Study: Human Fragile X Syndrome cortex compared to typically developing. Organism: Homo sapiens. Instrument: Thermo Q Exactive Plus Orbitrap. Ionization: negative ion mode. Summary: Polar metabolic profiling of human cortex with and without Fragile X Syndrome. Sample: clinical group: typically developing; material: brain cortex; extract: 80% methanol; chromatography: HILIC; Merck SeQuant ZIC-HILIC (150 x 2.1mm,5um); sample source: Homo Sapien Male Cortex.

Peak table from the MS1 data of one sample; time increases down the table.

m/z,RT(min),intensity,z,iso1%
327.168,5.19,8.4e4,-,-
374.157,5.19,6.8e4,-,-
300.156,5.19,4.5e4,-,-
294.049,5.19,4.3e4,-,-
609.094,5.20,4.5e4,1,25
109.039,5.21,4.4e5,-,-
145.051,5.21,3.9e5,-,-
163.061,5.21,1.7e5,-,-
148.051,5.21,1.6e5,-,-
136.050,5.21,1.6e5,-,-
186.078,5.21,1.5e5,-,-
123.055,5.21,1.3e5,-,-
117.035,5.21,1.3e5,-,-
154.061,5.21,1.2e5,-,-
122.035,5.21,1.1e5,-,-
375.189,5.21,7.8e4,-,-
234.956,5.22,5.9e4,-,-
353.145,5.24,2.2e5,-,-
309.026,5.24,2.2e5,-,-
451.072,5.24,2.0e5,1,20
157.051,5.24,1.7e5,-,-
121.051,5.24,1.5e5,-,-
133.051,5.24,1.4e5,-,-
187.072,5.24,8.4e4,-,-
401.204,5.24,7.6e4,-,-
115.039,5.24,7.3e4,-,-
271.070,5.24,6.6e4,-,-
429.078,5.24,6.5e4,1,15
161.045,5.24,6.0e4,-,-
294.179,5.24,4.3e4,-,-
346.119,5.24,1.8e5,1,20
301.152,5.26,2.2e5,-,-
331.162,5.26,2.1e5,-,-
172.986,5.26,1.7e5,-,-
251.104,5.26,1.6e5,-,-
344.183,5.26,1.5e5,-,-
144.056,5.26,1.3e5,-,-
187.062,5.26,8.1e4,-,-
225.088,5.26,6.9e4,-,-
402.151,5.26,6.9e4,-,-
